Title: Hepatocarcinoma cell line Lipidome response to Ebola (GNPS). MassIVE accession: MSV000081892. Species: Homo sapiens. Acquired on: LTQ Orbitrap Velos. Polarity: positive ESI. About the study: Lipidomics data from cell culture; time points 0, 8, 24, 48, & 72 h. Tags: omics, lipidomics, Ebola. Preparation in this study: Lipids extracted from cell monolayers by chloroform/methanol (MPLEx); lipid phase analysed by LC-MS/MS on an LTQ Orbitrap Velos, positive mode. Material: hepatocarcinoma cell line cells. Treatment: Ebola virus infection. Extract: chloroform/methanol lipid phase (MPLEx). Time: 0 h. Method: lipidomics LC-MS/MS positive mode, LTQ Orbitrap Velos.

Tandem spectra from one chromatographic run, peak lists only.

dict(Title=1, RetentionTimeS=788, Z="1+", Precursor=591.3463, msms=[(461.410, 258), (503.396, 107), (531.301, 244), (533.413, 135), (535.235, 548), (547.316, 78), (555.456, 130), (572.666, 132), (573.504, 999), (574.557, 491)])

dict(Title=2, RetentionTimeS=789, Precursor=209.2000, msms=[(149.039, 981), (151.151, 75), (167.047, 542), (181.171, 51), (191.100, 999)])

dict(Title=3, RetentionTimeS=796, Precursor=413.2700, msms=[(171.002, 67), (209.065, 78), (267.077, 50), (283.084, 87), (301.136, 999), (312.359, 94), (325.207, 86), (353.222, 91), (394.330, 80), (395.249, 308)])

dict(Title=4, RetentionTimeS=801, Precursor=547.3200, msms=[(135.136, 104), (237.274, 131), (311.319, 540), (339.319, 130), (417.283, 172), (487.582, 129), (489.148, 100), (528.622, 240), (529.458, 999), (530.384, 447)])

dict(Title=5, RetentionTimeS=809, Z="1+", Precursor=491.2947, msms=[(123.028, 183), (270.228, 302), (362.276, 364), (403.452, 190), (431.368, 145), (432.399, 350), (457.212, 173), (473.359, 622), (474.407, 999), (475.312, 510)])

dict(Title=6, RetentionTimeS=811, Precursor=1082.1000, msms=[(573.116, 516), (601.142, 922), (619.142, 93), (1063.804, 44), (1065.163, 999)])

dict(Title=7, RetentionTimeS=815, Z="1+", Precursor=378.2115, msms=[(99.067, 631), (111.052, 200), (113.092, 347), (123.123, 246), (157.185, 279), (248.129, 258), (343.247, 231), (359.395, 251), (360.296, 999), (361.219, 530)])

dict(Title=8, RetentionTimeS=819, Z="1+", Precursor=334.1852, msms=[(97.059, 277), (99.061, 134), (109.027, 194), (113.130, 190), (115.147, 232), (137.167, 143), (167.096, 170), (171.160, 243), (316.230, 685), (317.179, 999)])

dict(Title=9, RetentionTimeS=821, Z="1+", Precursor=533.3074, msms=[(403.358, 190), (445.424, 189), (473.511, 238), (475.249, 154), (489.432, 119), (498.352, 122), (514.476, 112), (515.499, 999), (516.433, 376), (524.907, 275)])

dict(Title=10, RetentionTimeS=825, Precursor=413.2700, msms=[(189.087, 55), (223.078, 54), (283.000, 67), (301.151, 999), (325.171, 98), (352.379, 63), (353.233, 73), (394.275, 71), (395.280, 313), (396.364, 62)])

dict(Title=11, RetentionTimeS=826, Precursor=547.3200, msms=[(237.273, 120), (311.296, 583), (313.325, 219), (417.271, 182), (459.455, 132), (487.461, 107), (489.162, 154), (528.567, 186), (529.414, 999), (530.397, 454)])

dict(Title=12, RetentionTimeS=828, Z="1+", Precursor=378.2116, msms=[(96.967, 290), (99.119, 369), (101.131, 248), (113.079, 325), (115.152, 367), (141.045, 241), (157.110, 247), (359.335, 355), (360.296, 999), (361.313, 290)])

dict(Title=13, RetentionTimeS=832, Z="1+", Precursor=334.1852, msms=[(97.074, 370), (109.114, 234), (113.033, 237), (157.054, 151), (169.115, 164), (171.181, 206), (274.267, 205), (299.316, 208), (316.253, 999), (317.244, 919)])

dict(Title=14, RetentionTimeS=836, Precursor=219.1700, msms=[(135.105, 130), (137.113, 47), (159.064, 596), (161.099, 154), (163.155, 75), (173.134, 118), (177.099, 511), (177.995, 113), (201.159, 999), (203.230, 65)])

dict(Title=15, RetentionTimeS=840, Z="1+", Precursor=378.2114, msms=[(97.101, 356), (99.054, 790), (101.119, 358), (113.122, 247), (115.154, 384), (141.152, 545), (157.129, 390), (318.364, 227), (360.311, 999), (361.258, 602)])

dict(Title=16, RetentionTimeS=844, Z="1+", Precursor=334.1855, msms=[(97.083, 375), (113.032, 266), (115.134, 326), (149.063, 216), (169.184, 317), (171.142, 237), (204.203, 212), (299.174, 248), (316.235, 785), (317.232, 999)])

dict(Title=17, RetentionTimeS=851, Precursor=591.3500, msms=[(461.317, 230), (503.339, 114), (531.290, 192), (533.465, 132), (545.372, 100), (547.190, 123), (555.541, 106), (572.595, 222), (573.449, 999), (574.500, 641)])

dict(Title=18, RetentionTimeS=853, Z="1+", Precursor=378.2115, msms=[(97.028, 387), (113.131, 358), (115.103, 367), (123.164, 356), (141.118, 308), (157.178, 528), (248.259, 441), (359.335, 283), (360.262, 999), (361.263, 539)])

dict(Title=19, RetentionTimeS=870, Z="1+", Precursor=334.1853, msms=[(99.072, 187), (101.135, 234), (115.045, 160), (123.153, 123), (149.115, 136), (157.126, 129), (169.113, 261), (171.147, 189), (271.193, 119), (317.299, 999)])

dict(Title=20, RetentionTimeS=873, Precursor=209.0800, msms=[(149.031, 999), (167.023, 513), (191.086, 889)])

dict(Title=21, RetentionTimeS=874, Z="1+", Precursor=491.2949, msms=[(157.015, 205), (270.299, 387), (362.210, 324), (403.344, 180), (432.318, 298), (456.491, 178), (457.376, 226), (473.429, 497), (474.420, 999), (475.315, 377)])

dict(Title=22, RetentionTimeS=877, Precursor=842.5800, msms=[(463.265, 516), (482.196, 401), (486.297, 304), (553.526, 406), (650.194, 313), (712.582, 651), (781.275, 397), (807.705, 999), (824.722, 353), (825.743, 513)])

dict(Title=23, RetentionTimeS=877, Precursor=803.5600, msms=[(176.228, 61), (188.842, 68), (219.174, 999), (220.178, 700), (221.180, 123), (473.262, 61), (532.590, 66), (596.176, 63), (674.997, 72), (716.414, 83)])

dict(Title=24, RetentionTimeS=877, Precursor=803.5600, msms=[(203.136, 59), (204.218, 47), (219.204, 999), (220.281, 790), (221.167, 198), (729.558, 42), (730.551, 104), (785.892, 148), (786.657, 293)])

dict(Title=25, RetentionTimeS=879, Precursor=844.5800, msms=[(249.735, 398), (558.461, 391), (626.198, 449), (644.628, 533), (714.565, 999), (783.755, 410), (785.824, 413), (826.248, 927), (826.988, 628), (832.944, 524)])

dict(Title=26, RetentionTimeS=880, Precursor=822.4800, msms=[(386.211, 96), (518.444, 62), (604.447, 999), (691.681, 49), (692.554, 73), (762.584, 106), (763.579, 60), (766.624, 96), (803.764, 55), (804.749, 57)])

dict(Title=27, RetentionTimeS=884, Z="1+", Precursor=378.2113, msms=[(97.126, 332), (99.135, 427), (111.135, 297), (113.153, 263), (115.101, 364), (141.069, 285), (157.147, 320), (248.211, 266), (360.314, 999), (361.340, 470)])

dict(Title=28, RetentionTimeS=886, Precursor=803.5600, msms=[(203.229, 72), (204.170, 66), (219.178, 999), (220.178, 769), (221.204, 206), (729.647, 43), (730.583, 86), (784.723, 49), (785.729, 148), (786.622, 286)])

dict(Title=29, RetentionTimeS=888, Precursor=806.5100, msms=[(241.152, 103), (370.183, 530), (588.386, 999)])

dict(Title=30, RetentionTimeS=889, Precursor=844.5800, msms=[(502.777, 341), (724.745, 630), (732.603, 442), (759.429, 335), (768.878, 346), (784.745, 394), (788.352, 418), (826.131, 860), (826.803, 999), (827.449, 346)])

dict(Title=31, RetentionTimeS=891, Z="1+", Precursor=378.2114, msms=[(97.078, 471), (99.022, 569), (101.036, 309), (111.084, 270), (115.049, 303), (157.062, 424), (248.198, 352), (359.350, 315), (360.344, 999), (361.193, 522)])

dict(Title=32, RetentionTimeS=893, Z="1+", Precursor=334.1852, msms=[(97.112, 459), (99.064, 269), (101.075, 481), (115.138, 497), (149.148, 254), (157.144, 326), (169.106, 344), (171.203, 453), (316.355, 912), (317.226, 999)])

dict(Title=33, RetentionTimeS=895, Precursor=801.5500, msms=[(123.042, 109), (137.057, 59), (181.083, 65), (184.074, 999), (185.077, 86), (195.099, 51), (219.175, 580), (253.105, 43)])

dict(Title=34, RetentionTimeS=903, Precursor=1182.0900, msms=[(573.154, 297), (587.588, 200), (601.171, 381), (673.181, 362), (701.324, 357), (925.585, 187), (993.258, 184), (1164.473, 857), (1165.205, 999), (1172.470, 246)])

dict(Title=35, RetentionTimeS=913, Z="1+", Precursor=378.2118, msms=[(99.135, 518), (113.104, 610), (115.128, 519), (123.126, 320), (141.100, 336), (157.042, 363), (248.201, 486), (359.390, 301), (360.305, 999), (361.229, 684)])

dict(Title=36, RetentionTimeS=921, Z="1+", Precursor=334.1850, msms=[(111.138, 250), (113.153, 165), (155.168, 128), (157.070, 199), (167.155, 192), (169.160, 263), (171.215, 229), (299.265, 161), (315.670, 188), (317.182, 999)])

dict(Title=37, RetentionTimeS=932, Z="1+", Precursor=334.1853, msms=[(110.963, 155), (113.143, 420), (149.136, 252), (167.172, 213), (169.123, 414), (171.159, 290), (276.271, 266), (299.171, 319), (316.217, 896), (317.292, 999)])

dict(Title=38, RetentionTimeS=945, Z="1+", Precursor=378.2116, msms=[(99.068, 669), (101.114, 437), (111.109, 509), (114.957, 525), (123.125, 557), (157.113, 532), (248.201, 499), (359.309, 515), (360.325, 999), (361.126, 682)])

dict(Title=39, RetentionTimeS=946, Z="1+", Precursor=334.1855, msms=[(97.119, 275), (101.105, 372), (113.069, 209), (115.139, 206), (169.115, 183), (171.205, 192), (274.218, 182), (299.350, 164), (316.203, 879), (317.194, 999)])

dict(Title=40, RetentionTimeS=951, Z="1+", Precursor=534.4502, msms=[(123.133, 209), (361.331, 117), (404.351, 264), (446.526, 119), (474.391, 200), (499.365, 416), (515.471, 177), (516.488, 862), (517.446, 999), (525.467, 292)])

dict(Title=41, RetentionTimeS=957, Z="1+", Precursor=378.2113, msms=[(97.102, 441), (99.113, 569), (113.098, 364), (115.101, 550), (123.121, 479), (157.070, 467), (343.215, 311), (359.323, 400), (360.328, 999), (361.222, 429)])

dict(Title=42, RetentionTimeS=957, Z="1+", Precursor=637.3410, msms=[(311.172, 46), (337.215, 41), (353.225, 49), (367.265, 121), (375.161, 410), (385.274, 47), (431.226, 999), (581.332, 134)])

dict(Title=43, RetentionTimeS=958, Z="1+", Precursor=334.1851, msms=[(113.058, 300), (115.139, 246), (149.081, 143), (157.189, 215), (169.218, 172), (204.156, 192), (274.108, 276), (275.343, 188), (316.200, 999), (317.255, 988)])

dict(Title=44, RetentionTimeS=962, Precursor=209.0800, msms=[(149.002, 999), (167.035, 534), (182.211, 75), (191.109, 970)])

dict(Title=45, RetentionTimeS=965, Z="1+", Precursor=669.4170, msms=[(283.301, 260), (308.272, 309), (309.146, 365), (425.218, 361), (539.359, 595), (581.211, 281), (609.414, 415), (611.489, 999), (613.464, 295), (651.449, 780)])

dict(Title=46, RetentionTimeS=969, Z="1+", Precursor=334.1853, msms=[(99.045, 211), (101.010, 330), (113.008, 306), (115.126, 239), (157.173, 314), (169.108, 279), (274.193, 234), (299.222, 285), (316.163, 660), (317.108, 999)])

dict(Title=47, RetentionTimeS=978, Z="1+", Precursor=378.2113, msms=[(99.016, 628), (101.106, 265), (113.090, 290), (115.100, 385), (123.064, 257), (157.132, 359), (248.192, 343), (359.320, 306), (360.263, 999), (361.243, 475)])

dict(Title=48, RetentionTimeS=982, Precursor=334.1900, msms=[(109.131, 192), (113.049, 287), (115.085, 163), (123.150, 153), (149.131, 220), (157.142, 200), (169.219, 348), (171.114, 296), (316.172, 768), (317.272, 999)])

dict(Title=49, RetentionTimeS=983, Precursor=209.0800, msms=[(149.040, 999), (167.029, 522), (191.074, 959)])

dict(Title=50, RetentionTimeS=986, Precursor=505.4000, msms=[(305.332, 70), (417.403, 124), (445.395, 289), (447.310, 116), (461.456, 122), (469.493, 134), (470.510, 73), (486.532, 157), (487.438, 999), (488.439, 280)])

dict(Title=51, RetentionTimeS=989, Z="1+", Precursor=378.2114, msms=[(97.097, 296), (99.006, 610), (113.101, 395), (115.111, 470), (141.115, 265), (157.150, 437), (248.219, 552), (359.344, 330), (360.295, 999), (361.255, 619)])

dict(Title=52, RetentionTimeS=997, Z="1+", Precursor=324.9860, msms=[(122.977, 116), (169.219, 85), (193.087, 103), (213.177, 99), (237.205, 80), (265.129, 190), (267.168, 90), (279.217, 193), (306.264, 152), (307.283, 999)])

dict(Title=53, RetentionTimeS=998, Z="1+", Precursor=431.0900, msms=[(149.045, 535), (151.042, 136), (167.056, 102), (341.018, 284), (342.018, 578), (343.016, 999), (359.029, 291), (360.029, 539), (361.026, 992), (431.087, 110)])

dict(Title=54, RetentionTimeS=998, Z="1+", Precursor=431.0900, msms=[(341.060, 296), (342.037, 584), (342.997, 999), (359.013, 74), (360.022, 160), (360.990, 280)])

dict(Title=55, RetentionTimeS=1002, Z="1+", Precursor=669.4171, msms=[(325.235, 69), (425.219, 69), (539.409, 168), (544.745, 75), (549.644, 193), (571.526, 858), (595.107, 72), (609.332, 95), (611.497, 999), (651.601, 88)])

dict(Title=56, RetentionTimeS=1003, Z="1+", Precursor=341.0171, msms=[(209.154, 47), (281.230, 40), (323.183, 116), (325.025, 999)])

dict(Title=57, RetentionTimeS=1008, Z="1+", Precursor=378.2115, msms=[(99.075, 650), (109.143, 227), (113.087, 222), (123.115, 252), (141.132, 313), (157.127, 242), (248.229, 299), (359.305, 371), (360.249, 999), (361.226, 417)])

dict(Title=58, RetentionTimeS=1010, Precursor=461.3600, msms=[(85.117, 474), (113.111, 110), (141.172, 886), (149.122, 145), (155.155, 767), (289.141, 999), (303.140, 849), (307.238, 381), (321.230, 388), (443.451, 165)])

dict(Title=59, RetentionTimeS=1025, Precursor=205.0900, msms=[(111.068, 120), (145.118, 155), (147.193, 241), (149.044, 999), (161.129, 44), (164.064, 41), (187.132, 478)])

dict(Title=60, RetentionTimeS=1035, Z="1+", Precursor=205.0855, msms=[(95.071, 59), (145.166, 129), (147.162, 55), (149.041, 999), (161.156, 54), (163.173, 135), (177.209, 163), (187.206, 140)])

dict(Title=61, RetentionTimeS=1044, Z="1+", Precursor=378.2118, msms=[(99.059, 999), (101.061, 360), (113.098, 424), (123.106, 471), (141.014, 477), (157.158, 459), (248.235, 461), (318.261, 269), (332.307, 254), (361.345, 695)])

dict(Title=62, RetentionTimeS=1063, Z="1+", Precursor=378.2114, msms=[(97.125, 448), (101.025, 217), (115.117, 355), (123.083, 275), (142.076, 163), (248.254, 436), (342.331, 255), (343.158, 192), (360.315, 999), (361.244, 882)])

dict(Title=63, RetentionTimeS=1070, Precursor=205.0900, msms=[(135.146, 96), (145.027, 82), (147.112, 79), (149.037, 999), (161.006, 73), (163.186, 124), (164.112, 101), (176.191, 43), (177.160, 148), (187.187, 381)])

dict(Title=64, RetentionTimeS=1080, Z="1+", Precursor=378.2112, msms=[(97.070, 382), (113.145, 355), (115.073, 318), (123.150, 335), (141.129, 280), (157.142, 528), (231.215, 281), (359.385, 426), (360.375, 999), (361.335, 663)])

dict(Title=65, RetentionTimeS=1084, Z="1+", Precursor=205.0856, msms=[(95.114, 67), (135.130, 54), (144.961, 98), (146.978, 68), (149.094, 999), (163.178, 232), (187.176, 369), (188.026, 53)])

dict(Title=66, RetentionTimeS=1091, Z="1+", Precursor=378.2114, msms=[(97.132, 355), (99.056, 490), (115.092, 394), (123.042, 385), (141.150, 214), (157.087, 335), (248.174, 267), (359.434, 263), (360.361, 999), (361.390, 323)])

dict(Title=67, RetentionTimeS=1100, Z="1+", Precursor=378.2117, msms=[(98.963, 376), (111.125, 212), (113.148, 286), (115.049, 290), (123.098, 322), (157.163, 272), (248.187, 287), (359.354, 295), (360.355, 999), (361.275, 534)])

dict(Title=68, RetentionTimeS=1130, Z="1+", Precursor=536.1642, msms=[(149.045, 562), (221.085, 146), (223.064, 119), (281.051, 999), (299.062, 887), (326.966, 113), (341.018, 153), (344.977, 218), (359.029, 149), (415.037, 594)])

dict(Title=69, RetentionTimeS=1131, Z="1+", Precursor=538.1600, msms=[(149.045, 999), (151.042, 260), (281.051, 987), (282.052, 496), (283.049, 975), (299.062, 822), (300.062, 397), (301.059, 929), (346.974, 269), (417.035, 975)])

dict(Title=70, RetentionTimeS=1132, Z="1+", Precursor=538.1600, msms=[(281.073, 114), (282.041, 57), (283.053, 150), (299.025, 52), (301.050, 55), (504.413, 86), (505.153, 534), (520.194, 161), (521.158, 999)])

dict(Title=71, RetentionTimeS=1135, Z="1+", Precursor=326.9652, msms=[(133.155, 475), (137.124, 468), (169.053, 640), (196.056, 309), (221.127, 307), (253.218, 930), (265.147, 302), (267.259, 999), (269.131, 513), (309.325, 661)])

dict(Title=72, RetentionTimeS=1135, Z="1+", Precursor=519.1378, msms=[(149.045, 664), (167.056, 124), (221.085, 146), (281.051, 999), (299.062, 816), (326.966, 160), (341.016, 122), (344.977, 315), (359.029, 137), (415.037, 187)])

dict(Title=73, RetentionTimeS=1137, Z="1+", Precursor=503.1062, msms=[(147.066, 177), (149.045, 999), (221.084, 227), (281.051, 733), (299.062, 653), (326.966, 236), (341.018, 171), (344.977, 452), (359.029, 160), (415.037, 357)])

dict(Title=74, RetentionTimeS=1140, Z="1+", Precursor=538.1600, msms=[(149.045, 975), (281.051, 852), (282.051, 423), (283.048, 986), (299.062, 826), (300.062, 408), (301.059, 906), (346.973, 309), (361.026, 240), (417.035, 999)])

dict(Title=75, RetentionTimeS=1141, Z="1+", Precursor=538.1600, msms=[(281.089, 88), (282.105, 56), (283.055, 136), (504.315, 44), (505.157, 492), (520.084, 42), (521.176, 999)])

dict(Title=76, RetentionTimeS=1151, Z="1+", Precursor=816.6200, msms=[(629.680, 134), (630.645, 168), (631.668, 999), (675.576, 171), (758.661, 40)])

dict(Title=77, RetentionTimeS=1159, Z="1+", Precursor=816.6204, msms=[(629.772, 121), (630.660, 98), (631.670, 875), (675.697, 289), (757.778, 46), (758.783, 999), (773.077, 40)])

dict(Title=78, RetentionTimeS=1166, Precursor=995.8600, msms=[(419.335, 159), (601.567, 467), (779.546, 363), (806.719, 205), (865.609, 251), (883.794, 999), (901.830, 212), (908.043, 173), (919.922, 333), (937.807, 514)])

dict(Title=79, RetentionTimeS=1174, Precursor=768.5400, msms=[(146.982, 839), (184.073, 314), (339.290, 76), (340.292, 79), (341.296, 41), (563.504, 430), (585.485, 999), (627.526, 269), (709.478, 533), (768.551, 362)])

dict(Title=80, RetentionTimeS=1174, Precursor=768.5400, msms=[(585.613, 91), (625.698, 118), (626.670, 665), (627.640, 999), (709.594, 412)])

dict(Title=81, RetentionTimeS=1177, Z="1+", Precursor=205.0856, msms=[(149.029, 999), (159.137, 80), (161.212, 60), (163.118, 158), (177.154, 201), (187.124, 317)])

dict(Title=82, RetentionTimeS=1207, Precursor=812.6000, msms=[(184.061, 999), (185.050, 163)])

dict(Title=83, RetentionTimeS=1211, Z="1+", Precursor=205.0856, msms=[(143.160, 54), (145.177, 135), (147.169, 66), (149.074, 999), (159.143, 41), (161.166, 81), (163.093, 171), (164.042, 73), (187.133, 291)])

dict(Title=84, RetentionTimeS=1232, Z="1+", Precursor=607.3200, msms=[(223.052, 207), (241.063, 110), (279.115, 999), (280.118, 899), (281.120, 120), (297.125, 171), (298.129, 157), (336.181, 123), (494.194, 151), (607.322, 699)])

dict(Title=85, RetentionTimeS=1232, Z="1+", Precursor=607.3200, msms=[(223.105, 260), (241.127, 339), (279.190, 999), (280.173, 892), (297.197, 302), (298.175, 282), (335.253, 268), (336.263, 368), (494.301, 654), (550.388, 830)])

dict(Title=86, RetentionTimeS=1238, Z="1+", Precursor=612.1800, msms=[(149.045, 299), (221.085, 421), (281.051, 191), (285.010, 294), (287.007, 177), (299.062, 200), (355.071, 868), (356.071, 692), (357.068, 999), (402.984, 188)])

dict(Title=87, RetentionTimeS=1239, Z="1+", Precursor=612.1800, msms=[(221.083, 66), (281.059, 45), (283.061, 41), (355.084, 869), (356.107, 822), (357.094, 999), (373.099, 60), (579.159, 84), (595.211, 45)])

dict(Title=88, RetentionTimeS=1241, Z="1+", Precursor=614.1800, msms=[(149.045, 207), (221.085, 240), (223.081, 231), (287.007, 228), (301.059, 156), (355.070, 254), (356.071, 375), (357.068, 999), (358.068, 559), (359.066, 445)])

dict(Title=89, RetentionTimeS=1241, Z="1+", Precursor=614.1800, msms=[(283.025, 55), (355.111, 250), (356.100, 403), (357.070, 999), (358.064, 656), (359.070, 555), (373.110, 42), (580.164, 47), (581.192, 81)])

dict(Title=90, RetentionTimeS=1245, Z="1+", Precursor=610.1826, msms=[(149.045, 155), (221.085, 289), (239.095, 114), (266.999, 82), (281.051, 172), (285.010, 250), (299.062, 148), (355.070, 999), (400.985, 135), (415.037, 102)])

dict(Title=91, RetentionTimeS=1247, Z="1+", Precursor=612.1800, msms=[(355.098, 659), (356.121, 467), (357.096, 999), (373.262, 60), (579.239, 113), (595.313, 42)])

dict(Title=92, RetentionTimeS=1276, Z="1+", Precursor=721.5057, msms=[(479.384, 376), (579.528, 390), (580.777, 639), (591.517, 968), (597.806, 572), (661.475, 477), (663.682, 403), (686.539, 478), (703.653, 999), (704.561, 369)])

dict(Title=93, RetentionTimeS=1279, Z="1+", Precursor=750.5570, msms=[(184.073, 999), (185.123, 156), (364.377, 54), (625.655, 349), (626.679, 241), (651.726, 301), (652.699, 60), (663.705, 217), (732.741, 64)])

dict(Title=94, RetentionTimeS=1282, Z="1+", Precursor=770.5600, msms=[(146.982, 999), (184.073, 957), (185.077, 74), (341.305, 137), (342.310, 262), (343.310, 110), (565.518, 510), (587.501, 524), (629.544, 441), (711.493, 199)])

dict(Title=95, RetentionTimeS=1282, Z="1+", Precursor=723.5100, msms=[(309.343, 98), (579.498, 86), (598.700, 194), (599.611, 515), (625.566, 314), (663.576, 979), (664.510, 999), (704.768, 195), (705.645, 648), (706.556, 286)])

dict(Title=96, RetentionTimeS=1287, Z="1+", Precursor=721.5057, msms=[(184.076, 999), (185.119, 696), (283.255, 939), (574.592, 590), (579.795, 350), (580.722, 844), (591.553, 575), (661.641, 988), (663.552, 390), (703.774, 686)])

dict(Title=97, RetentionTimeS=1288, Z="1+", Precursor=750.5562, msms=[(184.071, 999), (185.100, 121), (479.408, 45), (625.634, 270), (626.554, 237), (651.582, 88), (652.700, 107), (663.491, 119), (689.685, 48), (732.627, 141)])

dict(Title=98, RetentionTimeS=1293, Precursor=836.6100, msms=[(184.096, 999), (651.656, 47), (652.660, 70), (653.678, 50), (775.777, 45), (776.686, 463), (777.697, 198)])

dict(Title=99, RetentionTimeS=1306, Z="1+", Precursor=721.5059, msms=[(184.077, 999), (185.049, 59), (465.361, 46), (477.380, 48), (533.454, 45), (574.778, 42), (591.490, 80), (661.504, 153), (663.584, 85), (703.602, 153)])

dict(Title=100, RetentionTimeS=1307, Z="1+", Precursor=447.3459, msms=[(85.091, 439), (99.098, 301), (141.135, 919), (149.077, 113), (289.066, 590), (290.207, 999), (307.181, 225), (308.196, 408), (431.308, 182), (447.347, 130)])

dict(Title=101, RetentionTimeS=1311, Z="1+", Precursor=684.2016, msms=[(149.045, 326), (221.085, 477), (225.043, 327), (239.095, 182), (281.051, 186), (285.010, 229), (341.018, 999), (355.071, 754), (359.029, 969), (429.089, 429)])

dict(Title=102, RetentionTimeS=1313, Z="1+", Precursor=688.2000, msms=[(343.061, 152), (356.133, 99), (357.110, 187), (358.112, 128), (359.116, 101), (429.129, 208), (430.173, 359), (431.132, 999), (432.128, 727), (433.120, 706)])

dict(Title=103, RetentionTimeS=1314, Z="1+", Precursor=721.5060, msms=[(123.146, 45), (144.179, 46), (170.050, 54), (181.084, 43), (184.073, 999), (185.077, 132), (260.917, 45), (510.463, 48), (663.495, 64), (694.870, 45)])

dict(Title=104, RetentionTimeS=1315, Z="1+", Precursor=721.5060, msms=[(184.152, 653), (464.437, 294), (533.396, 263), (574.628, 297), (575.562, 326), (591.327, 532), (661.359, 783), (663.613, 999), (703.725, 681), (704.585, 320)])

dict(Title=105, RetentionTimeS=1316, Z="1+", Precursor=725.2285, msms=[(544.437, 157), (595.290, 175), (626.592, 382), (627.578, 243), (666.494, 157), (681.517, 999), (682.653, 388), (706.614, 195), (707.546, 360), (708.591, 114)])

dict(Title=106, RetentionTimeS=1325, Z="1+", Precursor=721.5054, msms=[(184.030, 404), (465.465, 326), (477.397, 317), (574.631, 359), (575.633, 283), (580.653, 421), (591.574, 501), (661.654, 999), (663.532, 445), (703.665, 849)])

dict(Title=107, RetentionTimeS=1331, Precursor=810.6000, msms=[(146.982, 966), (184.074, 752), (467.254, 48), (605.552, 421), (606.555, 149), (627.533, 999), (628.536, 361), (751.525, 646), (752.530, 254), (810.599, 397)])

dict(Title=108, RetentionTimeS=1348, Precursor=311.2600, msms=[(81.079, 169), (95.066, 148), (97.122, 149), (121.080, 307), (123.103, 205), (137.140, 149), (149.145, 144), (219.244, 763), (237.222, 999), (293.356, 218)])

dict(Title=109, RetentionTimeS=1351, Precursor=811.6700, msms=[(184.077, 999), (627.628, 78), (628.711, 53), (751.609, 447), (752.626, 215), (793.727, 236)])

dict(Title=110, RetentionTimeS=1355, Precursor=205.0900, msms=[(135.079, 469), (149.095, 370), (149.133, 844), (159.117, 999), (163.075, 422), (163.112, 813), (163.968, 552), (177.090, 670), (177.128, 749), (187.112, 672)])

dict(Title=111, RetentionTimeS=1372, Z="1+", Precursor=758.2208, msms=[(149.045, 683), (221.085, 528), (225.043, 341), (281.051, 999), (299.062, 898), (341.018, 713), (344.977, 199), (355.070, 535), (359.029, 685), (415.037, 656)])

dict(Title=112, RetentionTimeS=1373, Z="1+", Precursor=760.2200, msms=[(149.045, 982), (221.084, 593), (225.043, 430), (281.051, 999), (283.048, 397), (299.062, 866), (300.062, 392), (341.018, 567), (359.029, 531), (417.035, 415)])

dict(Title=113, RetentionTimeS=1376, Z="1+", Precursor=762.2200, msms=[(149.045, 397), (184.074, 999), (221.084, 205), (281.051, 257), (283.049, 319), (299.062, 223), (301.059, 281), (343.015, 284), (361.026, 253), (638.584, 214)])

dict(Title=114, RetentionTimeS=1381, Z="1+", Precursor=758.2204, msms=[(149.045, 701), (184.073, 222), (221.085, 503), (225.043, 322), (281.051, 999), (299.062, 885), (341.018, 697), (355.070, 484), (359.029, 618), (415.037, 605)])

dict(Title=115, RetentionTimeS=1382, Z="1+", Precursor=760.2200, msms=[(149.045, 248), (184.073, 999), (221.084, 158), (281.051, 252), (283.048, 118), (299.061, 206), (341.018, 114), (355.068, 109), (359.029, 111), (417.035, 111)])

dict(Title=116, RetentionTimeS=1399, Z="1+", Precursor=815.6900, msms=[(184.093, 999), (185.026, 249), (186.057, 73), (796.744, 84), (797.805, 295)])

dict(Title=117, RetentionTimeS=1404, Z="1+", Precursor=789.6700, msms=[(184.025, 999), (185.012, 146), (770.747, 206)])

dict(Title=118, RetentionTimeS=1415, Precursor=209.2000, msms=[(149.014, 999), (167.066, 554), (191.039, 803)])
